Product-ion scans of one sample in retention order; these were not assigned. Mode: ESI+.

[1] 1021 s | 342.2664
msms = [(120.988, 16), (129.991, 18), (153.127, 20), (185.048, 16), (186.217, 16), (188.989, 14), (232.974, 18), (273.205, 16), (340.388, 100), (342.271, 57)]

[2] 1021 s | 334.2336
msms = [(119.086, 100), (120.090, 20), (129.987, 67), (195.173, 6), (212.243, 9), (240.266, 43), (241.265, 12), (332.233, 16), (332.297, 7), (334.235, 7)]

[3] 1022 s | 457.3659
msms = [(129.988, 62), (197.073, 22), (319.254, 21), (320.255, 100), (320.376, 28), (323.124, 46), (331.113, 21), (351.244, 20), (455.304, 21), (455.361, 45)]

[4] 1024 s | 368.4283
msms = [(129.986, 4), (135.001, 3), (147.110, 2), (158.129, 2), (165.016, 2), (218.068, 2), (232.101, 6), (232.978, 3), (324.331, 7), (368.425, 100)]

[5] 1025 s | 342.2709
msms = [(129.990, 22), (130.988, 7), (135.113, 13), (151.970, 9), (154.966, 9), (255.235, 12), (273.165, 15), (330.215, 8), (340.391, 100), (342.266, 22)]

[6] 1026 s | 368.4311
msms = [(133.022, 26), (152.991, 20), (163.001, 31), (194.118, 41), (232.092, 70), (252.234, 21), (324.329, 100), (325.338, 35), (333.249, 20), (366.319, 35)]

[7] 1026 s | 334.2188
msms = [(119.084, 87), (120.086, 15), (129.987, 100), (132.988, 8), (161.028, 7), (194.122, 9), (240.273, 24), (241.271, 10), (332.214, 8), (332.240, 7)]

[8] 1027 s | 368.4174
msms = [(97.066, 29), (107.964, 23), (184.168, 29), (187.042, 24), (218.073, 33), (232.093, 100), (232.980, 52), (299.181, 23), (324.329, 72), (325.337, 49)]

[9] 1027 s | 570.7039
msms = [(129.989, 6), (191.036, 5), (257.928, 7), (265.966, 8), (271.092, 6), (318.242, 6), (436.951, 6), (437.192, 12), (568.865, 7), (570.711, 100)]

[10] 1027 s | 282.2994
msms = [(95.087, 100), (97.065, 51), (97.101, 96), (100.076, 59), (107.087, 35), (109.100, 54), (111.079, 57), (121.101, 45), (123.117, 28), (135.118, 34)]

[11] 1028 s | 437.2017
msms = [(129.988, 77), (144.045, 32), (165.019, 31), (218.076, 31), (232.093, 76), (232.981, 100), (233.071, 30), (233.103, 35), (303.123, 49), (435.297, 30)]

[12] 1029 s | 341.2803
msms = [(95.089, 77), (113.122, 56), (135.003, 100), (155.139, 54), (165.009, 90), (188.981, 64), (194.954, 65), (215.088, 44), (232.094, 79), (238.262, 47)]

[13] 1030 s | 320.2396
msms = [(318.241, 100)]

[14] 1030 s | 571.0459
msms = [(129.984, 17), (158.962, 12), (232.093, 18), (301.213, 7), (437.199, 16), (505.338, 8), (569.329, 7), (569.417, 10), (569.481, 9), (571.047, 100)]

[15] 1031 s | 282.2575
msms = [(95.086, 78), (97.066, 73), (97.100, 100), (100.077, 66), (107.087, 50), (109.100, 63), (111.079, 43), (114.092, 34), (121.102, 44), (135.118, 41)]

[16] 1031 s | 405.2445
msms = [(132.990, 44), (135.002, 96), (142.057, 73), (156.078, 40), (171.065, 55), (196.130, 45), (293.139, 100), (294.143, 35), (336.257, 50), (336.285, 49)]

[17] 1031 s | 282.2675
msms = [(95.086, 87), (97.068, 21), (97.102, 100), (100.076, 36), (107.086, 39), (109.102, 23), (111.084, 35), (114.091, 24), (121.100, 34), (135.116, 17)]

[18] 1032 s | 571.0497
msms = [(129.989, 14), (232.087, 9), (318.237, 10), (320.279, 6), (437.194, 12), (437.226, 9), (568.501, 7), (569.318, 9), (569.414, 9), (571.047, 100)]

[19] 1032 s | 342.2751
msms = [(129.990, 19), (186.091, 10), (204.062, 10), (205.079, 17), (218.080, 10), (255.231, 10), (273.169, 11), (340.357, 19), (340.396, 100), (342.270, 42)]

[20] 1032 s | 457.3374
msms = [(107.967, 20), (129.986, 49), (149.029, 21), (163.077, 23), (189.014, 24), (319.256, 22), (320.257, 100), (321.255, 28), (323.123, 22), (455.333, 28)]

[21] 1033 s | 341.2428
msms = [(123.086, 35), (129.988, 86), (135.003, 100), (144.153, 39), (188.989, 55), (204.052, 34), (232.094, 57), (242.185, 34), (285.150, 45), (339.248, 38)]

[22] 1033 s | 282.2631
msms = [(95.086, 79), (97.067, 24), (97.102, 100), (100.075, 60), (107.084, 46), (109.100, 39), (111.082, 28), (114.091, 27), (121.104, 26), (135.117, 21)]

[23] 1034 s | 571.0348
msms = [(129.988, 32), (135.005, 43), (144.069, 28), (204.059, 39), (232.091, 66), (300.969, 31), (437.190, 100), (459.173, 29), (568.468, 40), (569.450, 40)]

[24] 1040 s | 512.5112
msms = [(129.987, 14), (135.006, 31), (256.263, 100), (257.265, 24), (283.266, 44), (284.260, 20), (320.261, 32), (439.211, 13), (510.317, 11), (512.504, 46)]

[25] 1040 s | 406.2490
msms = [(111.041, 36), (119.088, 36), (132.986, 31), (135.001, 90), (142.058, 55), (196.112, 100), (232.090, 31), (293.141, 43), (294.143, 26), (336.257, 23)]

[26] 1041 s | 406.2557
msms = [(111.043, 4), (119.085, 3), (127.033, 3), (132.987, 5), (135.002, 16), (142.060, 7), (196.117, 10), (293.135, 10), (336.261, 5), (406.256, 100)]

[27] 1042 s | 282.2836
msms = [(95.087, 74), (97.068, 29), (97.101, 100), (98.070, 16), (100.075, 43), (107.085, 63), (109.101, 31), (111.079, 43), (114.091, 28), (121.106, 33)]

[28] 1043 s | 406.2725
msms = [(112.050, 21), (119.086, 22), (134.999, 43), (142.060, 63), (171.061, 21), (196.112, 97), (293.137, 100), (294.143, 27), (334.176, 19), (390.236, 20)]

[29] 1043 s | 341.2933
msms = [(109.103, 62), (112.084, 38), (118.038, 45), (129.989, 58), (135.001, 100), (154.972, 42), (186.220, 73), (232.097, 49), (232.989, 70), (271.153, 41)]

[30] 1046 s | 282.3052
msms = [(95.086, 65), (97.065, 80), (97.102, 100), (100.076, 30), (107.087, 28), (109.110, 24), (111.084, 31), (114.093, 23), (121.099, 41), (240.277, 27)]

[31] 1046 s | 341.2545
msms = [(96.090, 56), (97.100, 50), (98.110, 49), (135.007, 100), (142.938, 67), (194.015, 49), (201.038, 43), (232.085, 90), (232.976, 78), (256.293, 44)]

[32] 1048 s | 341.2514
msms = [(109.104, 43), (114.092, 30), (116.108, 28), (119.092, 31), (135.006, 100), (144.984, 35), (159.973, 26), (271.149, 36), (339.155, 35), (339.288, 29)]

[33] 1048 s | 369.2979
msms = [(129.987, 15), (147.005, 14), (164.917, 12), (232.089, 45), (232.979, 19), (283.265, 28), (324.330, 36), (325.316, 13), (367.204, 10), (369.300, 100)]

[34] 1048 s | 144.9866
msms = [(103.956, 32), (105.955, 18), (116.974, 5), (121.967, 100), (123.964, 50), (123.989, 12), (131.961, 51), (132.968, 6), (133.959, 36), (135.985, 10)]

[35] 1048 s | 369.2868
msms = [(103.017, 22), (129.987, 62), (231.098, 22), (232.095, 100), (232.982, 27), (266.199, 24), (269.263, 39), (283.262, 93), (324.328, 84), (325.327, 34)]

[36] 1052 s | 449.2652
msms = [(226.955, 100), (243.942, 78), (447.286, 81), (447.345, 34)]

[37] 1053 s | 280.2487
msms = [(95.087, 100), (97.064, 42), (97.102, 54), (100.075, 45), (105.070, 19), (107.087, 22), (109.103, 34), (111.117, 19), (114.091, 24), (121.103, 26)]

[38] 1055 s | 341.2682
msms = [(100.097, 5), (107.971, 7), (135.002, 10), (170.941, 5), (202.221, 6), (232.094, 5), (255.323, 5), (283.272, 5), (339.132, 11), (341.266, 100)]

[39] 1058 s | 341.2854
msms = [(95.087, 42), (109.103, 35), (135.002, 100), (135.119, 44), (188.990, 46), (204.057, 46), (210.993, 39), (213.082, 49), (232.094, 35), (273.171, 51)]

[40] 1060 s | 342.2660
msms = [(99.080, 11), (120.984, 17), (171.113, 15), (186.221, 12), (191.029, 12), (205.090, 12), (206.124, 12), (207.076, 15), (340.354, 12), (340.391, 100)]

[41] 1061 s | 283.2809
msms = [(95.086, 100), (97.067, 68), (97.102, 91), (100.077, 86), (102.092, 31), (107.087, 49), (109.100, 39), (111.080, 62), (121.099, 47), (135.118, 43)]

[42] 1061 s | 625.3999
msms = [(107.968, 2), (129.984, 2), (158.964, 3), (265.965, 2), (318.262, 2), (561.418, 2), (605.075, 2), (623.373, 1), (623.406, 1), (625.396, 100)]

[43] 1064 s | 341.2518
msms = [(95.085, 47), (97.061, 76), (97.103, 46), (111.124, 49), (135.000, 100), (155.141, 65), (161.020, 71), (186.215, 59), (231.123, 48), (232.094, 80)]

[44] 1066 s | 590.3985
msms = [(158.961, 67), (226.952, 100), (252.975, 22), (265.965, 21), (294.942, 20), (318.250, 89), (318.978, 24), (319.245, 22), (319.282, 21), (320.255, 31)]

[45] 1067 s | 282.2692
msms = [(95.086, 78), (97.102, 100), (109.101, 65), (111.116, 82), (114.093, 55), (135.116, 66), (149.133, 63), (163.146, 56), (247.241, 81), (265.252, 85)]

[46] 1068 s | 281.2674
msms = [(95.086, 76), (96.088, 19), (97.065, 40), (97.101, 100), (100.077, 44), (107.085, 47), (109.101, 34), (111.079, 37), (111.116, 22), (121.102, 34)]

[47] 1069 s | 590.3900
msms = [(135.003, 53), (158.972, 74), (197.969, 35), (226.953, 79), (251.045, 32), (263.173, 35), (289.142, 31), (318.237, 100), (588.378, 38), (588.418, 31)]

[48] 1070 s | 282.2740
msms = [(95.087, 54), (97.065, 47), (97.100, 100), (100.075, 45), (107.086, 43), (109.101, 40), (111.078, 31), (114.089, 15), (121.100, 38), (240.262, 17)]

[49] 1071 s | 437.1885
msms = [(129.986, 8), (151.971, 4), (158.968, 4), (232.088, 16), (232.979, 6), (233.981, 6), (303.123, 6), (324.187, 4), (332.228, 4), (437.195, 100)]

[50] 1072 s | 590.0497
msms = [(226.949, 74), (267.190, 29), (281.905, 81), (318.241, 100), (320.253, 65), (438.792, 36), (504.380, 30), (587.426, 54), (587.507, 31), (587.564, 31)]

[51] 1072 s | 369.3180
msms = [(107.966, 19), (111.118, 25), (129.988, 55), (135.002, 22), (164.919, 21), (167.002, 22), (232.092, 71), (283.274, 46), (324.326, 100), (325.333, 21)]

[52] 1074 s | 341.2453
msms = [(110.103, 32), (128.109, 29), (129.988, 68), (135.002, 100), (140.111, 29), (158.105, 31), (165.017, 29), (205.084, 38), (232.094, 37), (276.112, 35)]

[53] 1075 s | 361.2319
msms = [(119.086, 66), (120.086, 20), (129.989, 15), (158.962, 100), (159.965, 23), (226.947, 19), (226.967, 22), (268.304, 22), (318.244, 15), (359.249, 22)]

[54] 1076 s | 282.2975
msms = [(95.087, 100), (97.066, 28), (97.101, 76), (100.075, 25), (107.086, 59), (109.101, 23), (111.080, 26), (114.091, 31), (121.100, 53), (135.116, 24)]

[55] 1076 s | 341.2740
msms = [(96.089, 49), (109.100, 80), (120.985, 76), (129.990, 55), (135.012, 100), (188.989, 70), (204.071, 57), (205.071, 54), (207.016, 51), (339.127, 67)]

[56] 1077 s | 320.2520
msms = [(318.241, 100), (320.256, 36)]

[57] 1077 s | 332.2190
msms = [(119.087, 100), (129.987, 62), (132.993, 8), (134.100, 9), (156.983, 8), (158.967, 8), (212.234, 11), (238.160, 11), (240.270, 17), (330.238, 10)]

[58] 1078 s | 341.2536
msms = [(95.090, 40), (97.100, 67), (99.080, 33), (107.085, 35), (129.987, 44), (135.003, 100), (188.988, 50), (205.062, 45), (232.981, 33), (283.256, 34)]

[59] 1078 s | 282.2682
msms = [(95.087, 100), (97.065, 58), (97.103, 78), (100.076, 56), (107.086, 58), (109.101, 38), (111.082, 42), (114.090, 40), (121.104, 30), (125.097, 29)]

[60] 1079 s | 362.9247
msms = [(119.086, 8), (120.087, 9), (129.983, 8), (156.991, 12), (158.964, 100), (186.223, 10), (226.950, 36), (249.117, 15), (269.305, 9), (361.236, 61)]

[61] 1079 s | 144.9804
msms = [(103.952, 32), (105.955, 12), (121.966, 100), (121.987, 15), (123.964, 28), (124.971, 12), (131.962, 78), (132.961, 9), (133.959, 35), (135.982, 10)]

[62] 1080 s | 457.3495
msms = [(129.989, 2), (189.017, 1), (200.208, 1), (316.125, 1), (319.259, 1), (320.253, 5), (321.260, 1), (323.130, 1), (455.335, 1), (457.351, 100)]

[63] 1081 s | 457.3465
msms = [(118.971, 1), (129.988, 2), (200.201, 2), (232.978, 1), (319.268, 2), (320.257, 7), (323.117, 1), (455.315, 1), (455.345, 2), (457.352, 100)]

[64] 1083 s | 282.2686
msms = [(95.087, 100), (97.065, 40), (97.104, 95), (100.076, 53), (107.087, 69), (109.101, 55), (111.079, 30), (111.115, 26), (114.097, 43), (121.101, 59)]

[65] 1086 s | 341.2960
msms = [(118.972, 79), (128.113, 66), (129.984, 41), (135.003, 100), (143.129, 35), (156.172, 32), (227.048, 34), (232.102, 49), (283.267, 33), (339.142, 42)]

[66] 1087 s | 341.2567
msms = [(97.102, 84), (102.091, 38), (115.963, 33), (118.078, 37), (135.002, 100), (155.146, 35), (177.158, 35), (182.090, 35), (188.987, 71), (296.300, 83)]

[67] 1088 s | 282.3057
msms = [(95.086, 100), (97.066, 63), (97.102, 89), (100.076, 62), (105.070, 24), (107.085, 40), (111.080, 40), (114.091, 34), (121.103, 33), (135.118, 32)]

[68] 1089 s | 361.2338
msms = [(119.090, 14), (126.972, 9), (143.049, 10), (158.962, 100), (160.988, 11), (184.994, 11), (226.948, 25), (268.319, 18), (269.292, 9), (361.234, 69)]

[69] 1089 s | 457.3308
msms = [(118.970, 41), (129.990, 94), (319.253, 35), (320.248, 100), (320.283, 67), (321.255, 35), (323.153, 36), (331.117, 38), (455.205, 36), (455.341, 65)]

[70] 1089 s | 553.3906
msms = [(129.986, 25), (135.007, 18), (226.967, 12), (313.184, 100), (314.176, 13), (315.175, 23), (550.634, 54), (551.359, 53), (551.494, 14), (551.643, 48)]

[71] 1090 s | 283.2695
msms = [(95.086, 100), (97.064, 43), (97.101, 83), (100.076, 58), (107.085, 53), (109.103, 28), (111.080, 46), (114.090, 27), (121.100, 24), (135.117, 26)]

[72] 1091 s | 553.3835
msms = [(135.004, 27), (158.968, 17), (263.196, 18), (313.179, 100), (381.220, 16), (550.633, 40), (551.350, 51), (551.393, 23), (551.651, 67), (553.377, 29)]

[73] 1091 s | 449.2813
msms = [(158.969, 1), (226.953, 2), (232.092, 1), (243.936, 2), (447.281, 1), (449.287, 100)]

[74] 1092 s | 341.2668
msms = [(100.076, 13), (105.068, 13), (107.093, 8), (114.100, 12), (118.972, 9), (135.000, 22), (188.986, 10), (204.057, 10), (232.099, 9), (341.264, 100)]

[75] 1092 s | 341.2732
msms = [(105.070, 21), (109.108, 26), (118.973, 21), (132.986, 29), (135.005, 100), (161.140, 20), (164.923, 36), (225.204, 20), (232.086, 26), (233.985, 24)]

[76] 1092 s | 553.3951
msms = [(129.990, 19), (156.994, 8), (210.990, 8), (263.215, 11), (313.179, 100), (314.187, 17), (550.631, 19), (551.362, 37), (551.625, 42), (553.402, 22)]

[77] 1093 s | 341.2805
msms = [(98.105, 29), (120.989, 25), (122.104, 37), (129.988, 32), (135.003, 100), (135.119, 28), (189.008, 29), (204.077, 27), (232.095, 52), (235.094, 28)]

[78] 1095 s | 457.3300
msms = [(129.991, 14), (236.981, 9), (265.960, 13), (320.256, 100), (321.272, 21), (323.127, 28), (417.246, 11), (455.221, 38), (455.273, 17), (455.361, 20)]

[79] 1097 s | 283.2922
msms = [(95.086, 100), (97.064, 65), (97.102, 78), (100.076, 76), (107.087, 41), (109.103, 27), (111.079, 31), (111.116, 22), (114.093, 35), (121.101, 32)]

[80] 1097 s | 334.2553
msms = [(119.085, 51), (120.092, 13), (128.961, 6), (129.987, 100), (132.987, 6), (158.963, 13), (200.979, 8), (232.125, 6), (240.273, 10), (332.215, 11)]

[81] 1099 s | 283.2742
msms = [(95.085, 76), (97.064, 41), (97.103, 100), (100.077, 40), (107.086, 45), (109.102, 39), (111.080, 23), (114.091, 31), (121.109, 14), (149.133, 16)]

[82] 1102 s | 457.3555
msms = [(129.985, 1), (256.263, 1), (315.123, 1), (320.261, 7), (321.253, 1), (323.118, 1), (331.113, 1), (455.235, 1), (455.349, 2), (457.351, 100)]

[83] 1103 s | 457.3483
msms = [(129.988, 2), (283.283, 1), (315.121, 1), (319.239, 2), (320.254, 5), (320.280, 3), (321.259, 2), (323.130, 2), (455.338, 1), (457.352, 100)]

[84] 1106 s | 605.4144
msms = [(129.986, 84), (158.962, 51), (197.974, 38), (226.952, 100), (265.962, 74), (336.248, 31), (537.342, 15), (538.354, 13), (602.453, 14), (603.440, 26)]

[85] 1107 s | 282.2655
msms = [(95.086, 100), (97.065, 42), (97.102, 96), (100.076, 40), (107.086, 47), (109.101, 26), (111.080, 39), (114.091, 30), (125.097, 19), (135.115, 27)]

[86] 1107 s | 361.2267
msms = [(119.085, 26), (120.087, 14), (158.966, 100), (159.977, 10), (184.987, 14), (213.152, 9), (226.951, 23), (227.950, 11), (268.306, 31), (269.301, 13)]

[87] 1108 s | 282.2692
msms = [(95.086, 100), (97.067, 23), (97.101, 87), (100.075, 33), (107.088, 42), (109.103, 17), (111.081, 43), (121.102, 24), (123.116, 18), (135.116, 14)]

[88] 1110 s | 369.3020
msms = [(129.989, 37), (162.992, 18), (188.993, 36), (232.091, 61), (232.977, 18), (252.234, 15), (283.270, 25), (324.327, 100), (325.325, 17), (352.388, 19)]

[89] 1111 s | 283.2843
msms = [(95.087, 55), (97.064, 36), (97.103, 100), (100.075, 40), (107.086, 25), (109.103, 16), (111.115, 18), (114.093, 28), (121.100, 38), (240.272, 13)]

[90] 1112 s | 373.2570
msms = [(126.971, 5), (129.988, 45), (190.988, 5), (252.266, 6), (281.301, 5), (283.267, 22), (284.264, 7), (371.247, 5), (371.288, 12), (373.257, 100)]

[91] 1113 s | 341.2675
msms = [(100.075, 20), (101.060, 14), (200.046, 13), (207.008, 13), (255.191, 12), (263.277, 14), (274.138, 13), (295.145, 15), (306.236, 13), (341.265, 100)]

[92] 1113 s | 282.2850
msms = [(95.086, 100), (97.065, 65), (97.100, 71), (100.077, 49), (107.085, 26), (109.100, 38), (111.081, 43), (121.103, 46), (123.117, 34), (163.146, 26)]

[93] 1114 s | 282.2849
msms = [(95.086, 100), (97.067, 35), (97.104, 89), (100.078, 34), (100.111, 22), (107.087, 36), (109.101, 27), (111.083, 28), (121.101, 38), (135.115, 46)]

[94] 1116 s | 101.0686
msms = [(101.107, 100)]

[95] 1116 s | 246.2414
msms = [(102.093, 24), (103.912, 16), (106.085, 30), (123.876, 26), (127.937, 32), (162.068, 18), (162.994, 100), (164.900, 23), (172.987, 67), (174.988, 33)]

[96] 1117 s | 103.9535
msms = [(101.108, 46), (102.110, 100), (102.127, 47)]

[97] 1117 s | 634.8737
msms = [(158.964, 59), (216.918, 10), (226.952, 100), (227.948, 13), (236.904, 8), (240.977, 5), (288.918, 5), (306.900, 6), (372.844, 7), (587.352, 6)]

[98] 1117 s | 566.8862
msms = [(122.931, 14), (158.963, 66), (176.106, 24), (176.975, 16), (220.941, 18), (226.950, 100), (238.905, 14), (242.919, 13), (288.925, 13), (565.363, 17)]

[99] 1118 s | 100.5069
msms = [(95.956, 21), (97.940, 28), (97.952, 18), (98.961, 100)]

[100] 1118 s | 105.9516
msms = [(94.960, 20), (95.012, 100), (95.954, 26), (96.009, 60), (97.009, 35), (97.952, 28), (99.947, 49), (102.022, 18), (104.011, 30), (104.107, 16)]

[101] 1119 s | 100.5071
msms = [(94.943, 29), (95.012, 18), (95.952, 74), (96.010, 100), (97.010, 78), (97.931, 12), (97.964, 22), (98.006, 57), (98.961, 71)]

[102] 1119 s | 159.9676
msms = [(96.975, 21), (97.970, 100), (98.967, 12), (100.942, 14), (113.964, 34), (113.985, 18), (116.973, 23), (117.949, 13), (126.975, 11), (128.934, 19)]

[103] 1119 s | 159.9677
msms = [(96.970, 12), (97.010, 11), (97.968, 100), (108.968, 13), (112.962, 17), (113.964, 43), (116.983, 10), (127.994, 17), (131.975, 15), (141.960, 11)]

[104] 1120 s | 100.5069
msms = [(95.953, 48), (96.009, 100), (97.011, 51), (97.932, 12), (97.954, 16), (98.007, 39), (98.932, 10), (98.962, 78)]

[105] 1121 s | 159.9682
msms = [(97.971, 100), (99.936, 19), (100.940, 26), (108.962, 30), (113.963, 54), (114.966, 25), (118.965, 21), (128.939, 29), (128.957, 27), (131.972, 21)]

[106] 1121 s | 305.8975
msms = [(113.962, 36), (129.882, 58), (143.859, 38), (144.868, 26), (173.869, 100), (179.877, 32), (179.905, 26), (189.879, 29), (191.880, 33), (202.879, 25)]

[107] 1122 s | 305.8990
msms = [(111.869, 37), (113.868, 36), (129.880, 58), (145.877, 34), (163.887, 32), (172.863, 29), (173.870, 100), (179.880, 34), (191.878, 51), (208.881, 33)]

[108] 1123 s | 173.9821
msms = [(104.008, 35), (113.965, 30), (116.974, 28), (122.023, 41), (125.964, 39), (126.974, 31), (130.967, 38), (131.927, 100), (132.004, 53), (150.014, 55)]

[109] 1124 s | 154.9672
msms = [(97.968, 23), (106.992, 52), (108.964, 24), (112.958, 32), (113.963, 100), (116.973, 48), (125.003, 27), (125.967, 25), (130.968, 40), (131.972, 25)]

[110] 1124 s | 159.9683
msms = [(96.964, 37), (97.969, 59), (100.944, 29), (103.057, 16), (107.951, 23), (113.962, 100), (114.972, 21), (117.933, 20), (128.942, 26), (131.974, 26)]

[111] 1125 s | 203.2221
msms = [(96.936, 100), (97.936, 24), (110.072, 26), (112.114, 88), (113.963, 42), (114.970, 18), (115.962, 42), (131.978, 21), (138.974, 18), (194.881, 20)]

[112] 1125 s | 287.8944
msms = [(113.963, 19), (156.867, 31), (171.862, 23), (172.863, 100), (188.873, 24), (190.877, 88), (200.866, 51), (201.866, 15), (208.887, 40), (226.898, 23)]

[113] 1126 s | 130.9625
msms = [(98.962, 29), (99.949, 26), (109.942, 24), (113.965, 76), (115.965, 65), (116.973, 75), (118.966, 50), (122.964, 41), (124.963, 38), (126.966, 100)]

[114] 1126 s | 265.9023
msms = [(97.971, 26), (109.968, 13), (110.071, 100), (113.965, 17), (114.967, 17), (129.098, 14), (136.064, 18), (137.969, 16), (140.965, 18), (207.033, 15)]

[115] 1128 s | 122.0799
msms = [(95.051, 3), (97.953, 6), (98.946, 3), (99.949, 100), (99.980, 4), (100.944, 20), (107.951, 6), (109.943, 71), (113.974, 4), (117.960, 7)]

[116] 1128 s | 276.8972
msms = [(97.971, 13), (111.869, 11), (113.964, 100), (115.961, 14), (129.880, 17), (130.980, 14), (131.974, 23), (145.873, 20), (173.871, 17), (208.843, 16)]

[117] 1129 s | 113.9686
msms = [(99.954, 58), (100.955, 100), (100.993, 33), (102.952, 25), (103.941, 86), (104.958, 48), (107.010, 29), (110.940, 28), (111.017, 34), (111.941, 29)]

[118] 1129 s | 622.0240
msms = [(246.874, 7), (318.803, 15), (319.803, 8), (390.721, 8), (409.212, 6), (426.900, 7), (443.236, 6), (455.985, 7), (540.013, 13), (622.030, 100)]

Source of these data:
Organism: Penicillium solitum
Acquired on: compact
Preparation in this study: Cultures grown on Cheese Curd Agar, extracted with acetonitrile, analysed by LC-MS/MS on a Bruker compact instrument.
Sample: medium: Cheese Curd Agar; extract: acetonitrile; method: LC-MS/MS, Bruker compact; genotype: laeA knockout
Study: 20200304 WT laeA P.solitum extracts
Repository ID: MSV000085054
